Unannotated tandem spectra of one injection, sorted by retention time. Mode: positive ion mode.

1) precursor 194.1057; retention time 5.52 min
107.0327 (0.73)
108.0354 (0.16)
124.9750 (0.06)
126.0611 (0.08)
134.0806 (0.07)
134.9021 (0.05)
135.0288 (1.00)
150.0719 (0.08)
154.9280 (0.06)
177.0514 (0.05)

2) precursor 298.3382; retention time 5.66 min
82.9276 (0.10)
102.1110 (0.11)
136.8936 (0.10)
150.0314 (0.16)
180.8993 (0.09)
186.2025 (0.09)
232.9219 (0.13)
266.9408 (0.11)
285.0725 (0.10)
298.3404 (1.00)

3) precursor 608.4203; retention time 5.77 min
135.1012 (0.05)
339.2620 (0.04)
357.2725 (1.00)
358.2756 (0.24)
412.7697 (0.04)
431.2439 (0.14)
449.2564 (0.22)
450.2572 (0.06)
467.2628 (0.10)
608.4197 (0.05)

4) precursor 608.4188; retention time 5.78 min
215.1679 (0.05)
339.2695 (0.05)
357.2724 (1.00)
358.2757 (0.30)
359.2782 (0.06)
431.2413 (0.18)
449.2516 (0.26)
450.2560 (0.06)
451.2600 (0.04)
467.2666 (0.13)

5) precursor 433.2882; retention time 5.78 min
147.1013 (0.08)
149.1181 (0.08)
195.1274 (0.10)
247.1594 (0.09)
357.2714 (0.78)
358.2772 (0.19)
395.2234 (0.24)
413.2345 (0.44)
414.2336 (0.13)
431.2423 (1.00)

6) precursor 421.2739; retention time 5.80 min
146.0942 (0.13)
175.1324 (0.19)
185.1311 (0.16)
229.1868 (0.14)
243.2386 (0.12)
357.2728 (1.00)
359.2758 (0.23)
407.2556 (0.17)
411.1859 (0.21)
418.2850 (0.30)

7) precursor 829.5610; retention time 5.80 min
415.2795 (0.09)
416.2831 (0.02)
437.1884 (0.28)
437.2610 (1.00)
438.1978 (0.08)
438.2650 (0.27)
439.2653 (0.03)
757.5225 (0.04)
758.5151 (0.02)
829.5597 (0.07)

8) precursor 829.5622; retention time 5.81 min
415.2764 (0.08)
416.2757 (0.03)
437.1902 (0.25)
437.2620 (1.00)
438.1947 (0.04)
438.2642 (0.25)
439.2640 (0.03)
455.2646 (0.04)
635.3906 (0.02)
757.5167 (0.02)

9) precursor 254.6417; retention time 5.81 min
81.0502 (0.42)
83.0656 (0.26)
177.0711 (0.39)
184.0817 (0.27)
186.0804 (0.23)
198.1025 (0.24)
207.1104 (0.23)
216.1144 (0.29)
225.1219 (1.00)
234.1251 (0.31)

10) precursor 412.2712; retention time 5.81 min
119.0689 (0.10)
133.0510 (0.13)
175.1350 (0.11)
203.1667 (0.08)
221.1420 (0.16)
247.1593 (0.17)
275.1908 (0.16)
339.2645 (0.13)
357.2724 (1.00)
358.2762 (0.22)

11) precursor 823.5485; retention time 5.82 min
415.2831 (0.20)
431.2482 (0.36)
431.2660 (0.39)
437.1952 (0.20)
437.2634 (0.53)
449.2529 (0.32)
467.2669 (0.20)
627.3868 (0.21)
627.8926 (0.16)
823.5457 (1.00)

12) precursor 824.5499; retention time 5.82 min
357.2744 (0.06)
415.2745 (0.09)
431.2442 (0.11)
432.2450 (0.05)
437.1857 (0.26)
437.2588 (1.00)
438.2632 (0.13)
449.2488 (0.19)
467.2657 (0.15)
824.5439 (0.16)

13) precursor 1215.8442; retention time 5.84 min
431.2579 (0.02)
437.2614 (0.19)
438.2622 (0.03)
823.5426 (1.00)
824.5447 (0.49)
825.5431 (0.14)
826.5394 (0.02)
827.5354 (0.02)
829.5583 (0.38)
830.5615 (0.09)

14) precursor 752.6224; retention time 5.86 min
339.2564 (0.06)
360.2037 (0.08)
360.3171 (0.50)
361.3213 (0.12)
366.2120 (0.07)
415.2777 (1.00)
416.2842 (0.36)
431.1884 (0.05)
433.2890 (0.14)
434.2921 (0.12)

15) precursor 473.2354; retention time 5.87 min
82.9256 (0.20)
140.0538 (0.16)
415.2786 (1.00)
416.2788 (0.20)
431.2402 (0.19)
433.2860 (0.27)
437.2572 (0.18)
449.2565 (0.27)
450.2578 (0.11)
467.2612 (0.14)

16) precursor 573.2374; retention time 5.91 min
97.0115 (0.06)
140.0533 (0.07)
236.9060 (0.10)
243.1315 (0.06)
402.9219 (0.06)
437.2601 (1.00)
438.2652 (0.11)
439.2666 (0.11)
455.2712 (0.09)
536.2314 (0.08)

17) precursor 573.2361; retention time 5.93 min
95.0667 (0.08)
215.1143 (0.08)
431.2403 (0.09)
437.2596 (1.00)
438.2607 (0.34)
449.2632 (0.08)
467.2293 (0.08)
505.2503 (0.16)
547.2148 (0.10)
554.2277 (0.09)

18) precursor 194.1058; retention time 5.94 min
77.0211 (0.07)
81.0140 (0.05)
82.0449 (0.06)
107.0314 (0.70)
118.9051 (0.08)
121.0617 (0.05)
135.0285 (1.00)
136.0325 (0.18)
189.0549 (0.10)
194.1028 (0.19)

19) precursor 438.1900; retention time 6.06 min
90.9579 (0.48)
128.9343 (0.99)
133.0493 (0.49)
134.9324 (0.68)
135.1632 (0.52)
162.9241 (0.60)
206.8998 (0.45)
210.1812 (0.51)
346.1352 (0.60)
438.1940 (1.00)

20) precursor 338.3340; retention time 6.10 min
79.0354 (0.39)
83.0672 (1.00)
93.0508 (0.39)
97.0817 (0.58)
100.0572 (0.49)
107.0684 (0.40)
109.0863 (0.41)
111.0979 (0.34)
121.0840 (0.74)
135.1026 (0.39)

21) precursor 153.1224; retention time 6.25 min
83.0552 (0.13)
92.0324 (0.08)
97.0559 (0.10)
100.9402 (0.06)
105.0500 (0.09)
108.0442 (0.10)
111.0721 (0.07)
123.0778 (0.07)
125.0894 (0.08)
153.1241 (1.00)

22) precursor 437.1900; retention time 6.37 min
109.0844 (0.05)
140.9487 (0.06)
176.9529 (0.05)
210.1731 (0.09)
222.1072 (0.07)
233.0317 (0.08)
246.1197 (0.06)
380.3153 (0.05)
419.2724 (0.06)
437.1897 (1.00)

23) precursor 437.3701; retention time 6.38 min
81.0493 (0.23)
92.0353 (0.28)
138.9291 (0.23)
147.1025 (0.24)
164.9071 (0.39)
179.0894 (0.24)
184.8769 (1.00)
201.1096 (0.24)
235.1451 (0.29)
421.3409 (0.25)

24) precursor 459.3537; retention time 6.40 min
83.0667 (0.13)
118.0877 (0.11)
122.9678 (0.08)
156.9855 (0.07)
158.9590 (0.07)
184.8742 (0.20)
254.9735 (0.12)
395.2320 (0.08)
411.1633 (0.08)
459.3528 (1.00)

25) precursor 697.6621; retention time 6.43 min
158.9508 (0.12)
226.9453 (0.10)
290.9960 (0.05)
334.8727 (0.05)
360.3189 (1.00)
361.3221 (0.13)
438.2585 (0.05)
451.1140 (0.05)
492.8380 (0.05)
493.8347 (0.06)

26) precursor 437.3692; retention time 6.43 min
81.0509 (0.62)
93.0528 (1.00)
95.0574 (0.65)
120.9772 (0.61)
126.0829 (0.62)
135.0984 (0.72)
184.8727 (1.00)
245.1388 (0.65)
339.2875 (0.65)
375.2195 (0.68)

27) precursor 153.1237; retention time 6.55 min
79.0330 (0.07)
81.9086 (0.07)
96.0630 (0.08)
98.0641 (0.22)
111.0738 (0.13)
123.0861 (0.10)
137.1012 (0.10)
140.0430 (0.10)
146.9539 (0.07)
153.1239 (1.00)

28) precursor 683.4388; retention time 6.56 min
90.9587 (0.08)
97.0459 (0.08)
200.9364 (0.07)
298.9042 (0.09)
348.2871 (0.07)
465.1573 (0.10)
604.8936 (0.08)
680.4594 (0.09)
681.4265 (0.08)
683.4354 (1.00)

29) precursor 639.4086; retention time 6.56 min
128.9349 (0.11)
216.9319 (0.08)
226.9362 (0.18)
234.8846 (0.08)
255.2145 (0.08)
283.2542 (0.15)
301.1289 (0.20)
322.1352 (0.13)
433.9460 (0.08)
639.4071 (1.00)

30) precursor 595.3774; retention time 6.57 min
123.0641 (0.14)
184.8752 (0.49)
190.9158 (0.13)
252.8678 (0.31)
253.8757 (0.16)
320.8557 (0.27)
339.1551 (0.15)
346.7838 (0.14)
592.3699 (0.13)
595.3783 (1.00)

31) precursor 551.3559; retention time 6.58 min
140.0701 (0.07)
184.8759 (0.06)
200.0009 (0.08)
211.0200 (0.06)
265.1481 (0.06)
288.1447 (0.06)
437.2588 (0.13)
438.2626 (0.06)
493.2595 (0.06)
551.3528 (1.00)

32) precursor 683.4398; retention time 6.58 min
254.9159 (0.12)
280.9114 (0.12)
345.2386 (0.13)
347.2398 (0.09)
359.0173 (0.08)
430.9161 (0.08)
471.7616 (0.12)
517.3882 (0.09)
552.7958 (0.08)
683.4331 (1.00)

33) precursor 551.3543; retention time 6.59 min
187.1297 (0.08)
199.1221 (0.07)
228.0586 (0.08)
230.8833 (0.08)
232.2001 (0.08)
287.1429 (0.07)
291.1483 (0.07)
302.0396 (0.07)
433.2997 (0.09)
551.3578 (1.00)

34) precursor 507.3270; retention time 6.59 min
174.9413 (0.08)
209.1788 (0.08)
252.8681 (0.08)
283.2556 (0.09)
313.1929 (0.09)
315.1795 (0.08)
319.1797 (0.09)
320.8589 (0.08)
374.0958 (0.07)
507.3278 (1.00)

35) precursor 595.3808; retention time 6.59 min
90.9591 (0.19)
184.8778 (0.31)
202.9482 (0.12)
226.9415 (0.24)
252.8668 (0.12)
311.2815 (0.12)
346.7819 (0.11)
352.9119 (0.11)
592.5268 (0.11)
595.3818 (1.00)

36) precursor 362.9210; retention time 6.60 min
90.9581 (1.00)
116.0955 (0.11)
121.0518 (0.06)
121.0877 (0.09)
142.9457 (0.07)
158.9505 (0.13)
184.8738 (0.15)
203.0791 (0.06)
212.1263 (0.09)
361.1716 (0.06)

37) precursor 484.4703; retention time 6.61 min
157.0901 (0.14)
184.8781 (0.15)
210.0484 (0.12)
228.2224 (0.62)
255.2226 (0.56)
256.2547 (1.00)
283.2568 (0.54)
436.3862 (0.12)
437.2596 (0.21)
484.4660 (0.58)

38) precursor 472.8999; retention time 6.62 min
114.0713 (0.08)
128.9375 (0.12)
158.9459 (0.10)
165.0307 (0.09)
200.9398 (1.00)
226.9382 (0.09)
245.1395 (0.06)
279.1047 (0.07)
355.2511 (0.06)
417.3325 (0.09)

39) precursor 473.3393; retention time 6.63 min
134.9876 (0.13)
177.0795 (0.11)
200.9403 (0.47)
226.9409 (0.11)
228.1931 (0.10)
263.8648 (0.10)
275.1872 (0.13)
317.2800 (0.09)
471.3399 (0.12)
473.3391 (1.00)

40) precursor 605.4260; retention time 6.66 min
200.9407 (1.00)
202.8427 (0.04)
226.9375 (0.04)
228.9453 (0.06)
267.1858 (0.06)
325.1507 (0.04)
336.9218 (0.16)
354.7882 (0.05)
602.6622 (0.05)
605.4188 (0.48)

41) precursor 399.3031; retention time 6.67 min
99.0651 (0.06)
119.0723 (0.06)
184.8795 (0.07)
219.9919 (0.06)
299.3368 (0.05)
302.1236 (0.06)
313.1299 (0.05)
362.6817 (0.11)
397.2107 (0.08)
399.3041 (1.00)

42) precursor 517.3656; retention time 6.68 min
165.0768 (0.05)
174.9395 (0.07)
184.8769 (0.10)
213.2254 (0.06)
252.9579 (0.05)
257.2583 (0.05)
258.2573 (0.07)
353.2044 (0.05)
452.2242 (0.06)
517.3686 (1.00)

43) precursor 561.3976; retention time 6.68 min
90.9584 (0.07)
119.0680 (0.08)
288.1417 (0.08)
296.2772 (0.08)
305.2088 (0.07)
322.1205 (0.08)
350.2882 (0.08)
503.3297 (0.08)
558.4582 (0.09)
561.3920 (1.00)

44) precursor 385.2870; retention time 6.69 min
90.9616 (0.10)
182.8807 (0.05)
184.8754 (0.14)
209.1148 (0.05)
250.1671 (0.05)
309.1254 (0.08)
320.2488 (0.06)
324.3117 (0.05)
341.1926 (0.14)
385.2875 (1.00)

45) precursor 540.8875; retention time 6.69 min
184.8774 (0.07)
200.9404 (1.00)
201.9430 (0.06)
226.8618 (0.05)
226.9462 (0.07)
256.2546 (0.16)
257.2591 (0.05)
283.2614 (0.06)
301.0524 (0.05)
311.2813 (0.08)

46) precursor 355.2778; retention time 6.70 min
76.9852 (0.16)
95.0687 (0.16)
97.0868 (0.13)
129.0583 (0.10)
133.0520 (0.14)
182.8771 (0.09)
221.1714 (0.10)
297.2538 (0.10)
301.0699 (0.10)
355.2751 (1.00)

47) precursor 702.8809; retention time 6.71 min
90.9572 (0.14)
158.9485 (0.31)
193.1483 (0.09)
200.9457 (0.13)
226.9401 (1.00)
312.3232 (0.09)
362.8397 (0.11)
362.9233 (0.16)
378.8882 (0.08)
699.9661 (0.09)

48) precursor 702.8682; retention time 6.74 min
131.9818 (0.09)
158.9496 (0.40)
184.0574 (0.11)
200.9434 (0.21)
226.9405 (1.00)
284.9175 (0.08)
294.9337 (0.10)
336.9184 (0.14)
362.8333 (0.09)
362.9250 (0.25)

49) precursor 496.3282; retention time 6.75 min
83.0413 (0.10)
90.9585 (0.41)
158.9489 (0.60)
210.1723 (0.06)
226.9406 (1.00)
230.2489 (0.06)
250.8703 (0.07)
284.2587 (0.07)
493.2374 (0.10)
496.3267 (0.63)

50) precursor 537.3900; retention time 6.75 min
111.0598 (0.11)
128.9368 (0.10)
200.9414 (1.00)
256.2545 (0.18)
257.2556 (0.23)
283.2529 (0.13)
284.2861 (0.22)
311.2856 (0.49)
489.3422 (0.10)
537.3969 (0.33)

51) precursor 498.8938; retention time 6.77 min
89.0400 (0.06)
90.9578 (1.00)
149.1138 (0.06)
158.9477 (0.34)
184.8750 (0.20)
213.1496 (0.06)
226.9406 (0.27)
357.1361 (0.06)
496.3269 (0.09)
496.8378 (0.05)

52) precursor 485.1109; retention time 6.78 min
76.9798 (1.00)
160.9981 (0.57)
164.9117 (0.47)
200.1911 (0.67)
216.9086 (0.86)
228.2253 (0.92)
256.2659 (0.54)
321.2289 (0.54)
417.2894 (0.67)
437.2705 (0.76)

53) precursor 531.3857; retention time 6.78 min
81.0499 (0.07)
90.9570 (0.11)
134.0046 (0.08)
189.0410 (0.07)
206.9067 (0.09)
226.9397 (0.11)
283.2726 (0.08)
395.0666 (0.08)
529.3954 (0.13)
531.3820 (1.00)

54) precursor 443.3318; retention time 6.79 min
111.0286 (0.06)
128.9383 (0.09)
261.1207 (0.07)
263.8542 (0.06)
275.1029 (0.06)
288.1535 (0.08)
376.3164 (0.05)
377.2388 (0.10)
441.5347 (0.06)
443.3320 (1.00)

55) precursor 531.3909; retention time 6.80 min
158.9521 (0.12)
190.9137 (0.20)
200.9376 (0.25)
226.9367 (0.21)
269.1346 (0.12)
283.2531 (1.00)
284.2573 (0.36)
300.8777 (0.17)
329.0897 (0.16)
486.3545 (0.13)

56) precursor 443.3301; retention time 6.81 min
128.9365 (0.08)
240.9539 (0.04)
262.8556 (0.04)
293.1648 (0.04)
327.2280 (0.04)
376.3225 (0.04)
427.3031 (0.03)
441.3424 (0.06)
441.4252 (0.03)
443.3300 (1.00)

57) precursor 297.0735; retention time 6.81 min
81.0489 (0.10)
90.9584 (1.00)
100.0593 (0.17)
158.9487 (0.17)
178.8672 (0.09)
184.8746 (0.60)
185.8772 (0.10)
193.1763 (0.10)
255.1411 (0.11)
266.9847 (0.08)

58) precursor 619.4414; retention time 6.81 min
176.1418 (0.11)
224.9618 (0.11)
284.8291 (0.10)
290.9311 (0.15)
309.9351 (0.12)
413.9921 (0.12)
477.9823 (0.20)
540.0057 (0.38)
558.0158 (0.25)
619.4383 (1.00)

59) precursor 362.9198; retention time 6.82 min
88.9793 (0.05)
90.9576 (1.00)
153.0572 (0.03)
158.9485 (0.23)
164.0262 (0.03)
196.1889 (0.03)
226.9446 (0.13)
360.3153 (0.03)
361.1379 (0.03)
361.1781 (0.09)

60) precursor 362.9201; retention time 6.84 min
83.0416 (0.04)
90.9577 (1.00)
95.0669 (0.03)
140.0917 (0.02)
154.0846 (0.04)
158.9480 (0.30)
184.8764 (0.06)
226.9396 (0.13)
347.1612 (0.04)
360.1057 (0.04)

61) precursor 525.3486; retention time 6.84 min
193.1155 (0.11)
252.8677 (0.43)
256.2463 (0.11)
281.0437 (0.12)
283.2546 (0.35)
320.8619 (0.12)
522.5445 (0.11)
522.5948 (0.36)
523.5994 (0.24)
525.3459 (1.00)

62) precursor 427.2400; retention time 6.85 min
90.9576 (1.00)
132.0019 (0.09)
137.1155 (0.16)
158.9499 (0.57)
184.8763 (0.14)
226.9389 (0.23)
315.1182 (0.14)
334.3514 (0.10)
357.1405 (0.14)
427.2352 (0.28)

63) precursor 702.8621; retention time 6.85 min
90.9578 (0.18)
158.9492 (0.32)
174.9444 (0.06)
226.8677 (0.06)
226.9425 (1.00)
294.8561 (0.07)
294.9337 (0.07)
362.9211 (0.16)
430.9145 (0.08)
681.0953 (0.08)

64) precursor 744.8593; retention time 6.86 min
174.9417 (0.05)
200.9405 (1.00)
226.9398 (0.11)
336.9207 (0.51)
339.1532 (0.05)
404.9083 (0.13)
406.8342 (0.05)
407.7918 (0.05)
557.3517 (0.05)
567.2776 (0.07)

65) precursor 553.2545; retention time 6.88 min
158.9502 (0.03)
167.0701 (0.02)
298.3376 (0.03)
313.1661 (0.03)
419.1792 (0.06)
437.2499 (0.03)
550.3100 (0.02)
550.6316 (0.17)
551.6274 (0.12)
553.2543 (1.00)

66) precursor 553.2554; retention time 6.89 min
90.9576 (0.02)
216.9110 (0.03)
298.3358 (0.02)
313.1696 (0.02)
353.2609 (0.02)
419.1798 (0.06)
485.1109 (0.02)
550.6268 (0.24)
551.6356 (0.05)
553.2535 (1.00)

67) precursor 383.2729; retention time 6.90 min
125.0447 (0.13)
137.0807 (0.07)
186.8771 (0.09)
225.0914 (0.07)
254.1943 (0.12)
269.8515 (0.08)
269.9986 (0.12)
297.1274 (0.09)
381.2013 (0.12)
383.2744 (1.00)

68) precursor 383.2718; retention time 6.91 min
184.8758 (0.07)
209.0670 (0.08)
216.9110 (0.06)
245.1453 (0.07)
246.0628 (0.09)
254.1953 (0.12)
265.0974 (0.06)
340.3553 (0.07)
363.0286 (0.08)
383.2709 (1.00)

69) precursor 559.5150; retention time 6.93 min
125.0049 (0.07)
145.0393 (0.07)
158.9499 (0.20)
200.9374 (0.12)
216.9093 (0.19)
256.2633 (0.07)
295.1017 (0.08)
343.1826 (0.06)
457.3164 (0.07)
559.5150 (1.00)

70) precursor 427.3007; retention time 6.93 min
90.9585 (0.68)
143.0539 (0.07)
158.9492 (0.51)
167.0886 (0.11)
226.9408 (0.17)
291.1441 (0.07)
301.1324 (0.09)
357.1474 (0.16)
425.2852 (0.40)
427.3036 (1.00)

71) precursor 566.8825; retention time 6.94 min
90.9587 (0.60)
158.9499 (0.68)
184.8760 (0.11)
226.8645 (0.08)
226.9413 (1.00)
311.2855 (0.15)
312.3199 (0.10)
330.3349 (0.07)
453.2698 (0.07)
564.6444 (0.12)

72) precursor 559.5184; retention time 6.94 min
90.9581 (0.05)
200.9404 (0.11)
218.9216 (0.04)
226.9407 (0.10)
264.1880 (0.05)
356.8896 (0.05)
357.1400 (0.07)
375.1594 (0.05)
557.3410 (0.07)
559.5150 (1.00)

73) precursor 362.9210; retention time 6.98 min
90.9577 (1.00)
91.9632 (0.03)
115.0692 (0.02)
158.9491 (0.29)
159.0225 (0.02)
159.9543 (0.02)
184.8836 (0.03)
193.0709 (0.03)
226.9413 (0.15)
361.1918 (0.03)

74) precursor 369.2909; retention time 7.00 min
93.0518 (0.07)
97.0821 (0.08)
100.0641 (0.10)
147.9974 (0.07)
177.1169 (0.11)
184.8763 (0.16)
200.1913 (0.20)
285.3306 (0.09)
310.2995 (0.10)
369.2960 (1.00)

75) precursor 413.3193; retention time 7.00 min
91.0372 (0.08)
107.0671 (0.06)
119.0712 (0.06)
147.0186 (0.07)
158.9496 (0.15)
184.8692 (0.06)
274.1407 (0.06)
294.1689 (0.07)
298.9153 (0.08)
413.3202 (1.00)

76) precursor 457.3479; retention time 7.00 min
135.0592 (0.06)
165.0749 (0.06)
184.8767 (0.33)
252.8676 (0.15)
254.8777 (0.08)
310.1364 (0.06)
319.9847 (0.06)
389.0099 (0.06)
392.3029 (0.06)
457.3513 (1.00)

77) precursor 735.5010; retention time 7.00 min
83.0418 (1.00)
104.0790 (0.22)
119.0721 (0.15)
158.9490 (0.17)
200.9396 (0.70)
226.9415 (0.72)
294.8592 (0.15)
673.5068 (0.33)
674.5123 (0.17)
691.5164 (0.24)

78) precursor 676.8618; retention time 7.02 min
90.9545 (0.04)
158.9464 (0.03)
200.9391 (1.00)
226.9496 (0.03)
268.9305 (0.03)
301.2115 (0.04)
336.9197 (0.21)
404.9104 (0.08)
631.4341 (0.03)
674.4562 (0.03)

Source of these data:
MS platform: maXis
Time: 72 h anaerobic incubation
Strain: Gardnerella vaginalis JCP8151B
Medium: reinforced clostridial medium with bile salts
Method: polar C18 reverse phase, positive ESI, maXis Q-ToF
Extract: methanol
Run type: medium control
Project: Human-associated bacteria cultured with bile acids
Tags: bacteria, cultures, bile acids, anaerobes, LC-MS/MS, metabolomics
